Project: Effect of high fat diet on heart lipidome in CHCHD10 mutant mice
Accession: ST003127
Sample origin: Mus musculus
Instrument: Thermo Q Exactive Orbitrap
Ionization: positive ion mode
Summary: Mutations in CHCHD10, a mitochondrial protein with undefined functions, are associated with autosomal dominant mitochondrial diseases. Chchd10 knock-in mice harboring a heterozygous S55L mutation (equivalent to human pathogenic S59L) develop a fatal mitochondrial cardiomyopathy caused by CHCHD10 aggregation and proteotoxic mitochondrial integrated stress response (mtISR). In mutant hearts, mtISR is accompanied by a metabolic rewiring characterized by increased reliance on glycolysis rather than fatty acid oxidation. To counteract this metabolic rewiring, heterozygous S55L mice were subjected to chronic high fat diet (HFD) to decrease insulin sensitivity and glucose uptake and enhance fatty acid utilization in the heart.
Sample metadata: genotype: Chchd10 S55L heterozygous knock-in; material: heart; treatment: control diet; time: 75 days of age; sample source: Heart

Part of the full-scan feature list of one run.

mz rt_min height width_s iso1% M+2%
369.3504 0.11 3.5e5 7 - -
393.2973 1.41 1.9e5 99 - -
630.0698 1.81 3.6e5 7 18 23
786.1626 1.83 1.1e6 8 34 10
608.0878 1.83 5.9e5 6 24 36
892.2884 1.83 3.5e5 5 - -
1054.3415 1.83 1.8e5 5 - -
588.1091 1.85 1.7e6 7 18 6
348.0694 1.85 1.4e6 6 9 -
487.1153 1.85 1.1e6 6 19 66
276.1911 1.85 9.8e5 5 - -
343.2332 1.85 7.8e5 5 14 -
807.4337 1.85 7.1e5 5 37 11
689.2089 1.85 2.5e5 6 - -
340.2223 1.85 2.3e5 6 15 -
555.1412 1.85 2.2e5 8 - -
399.1435 1.87 2.5e6 4 - -
305.0464 1.87 2.5e6 6 10 -
301.1515 1.87 8.7e5 5 - -
369.2488 1.87 6.8e5 7 20 -
349.0536 1.87 5.7e5 6 - -
338.0296 1.87 5.0e5 7 - -
527.1572 1.87 3.4e5 5 - -
335.0729 1.87 3.3e5 6 - -
385.1279 1.87 3.0e5 6 - -
568.1837 1.87 2.8e5 6 - -
327.0282 1.87 2.7e5 7 - -
269.0389 1.87 2.4e5 7 - -
746.2093 1.87 2.4e5 4 - -
332.1460 1.87 2.4e5 7 - -
371.0354 1.87 2.1e5 11 - -
497.2705 1.87 1.9e5 5 - -
369.2124 1.89 6.8e5 6 - -
282.1189 1.89 3.5e5 5 - -
283.1315 1.89 2.9e5 6 - -
280.0913 1.91 2.8e6 6 9 -
284.1363 1.91 1.4e6 5 - -
262.1279 1.91 9.8e5 15 - -
268.1624 1.91 5.0e5 5 - -
409.2703 1.91 4.4e5 9 - -
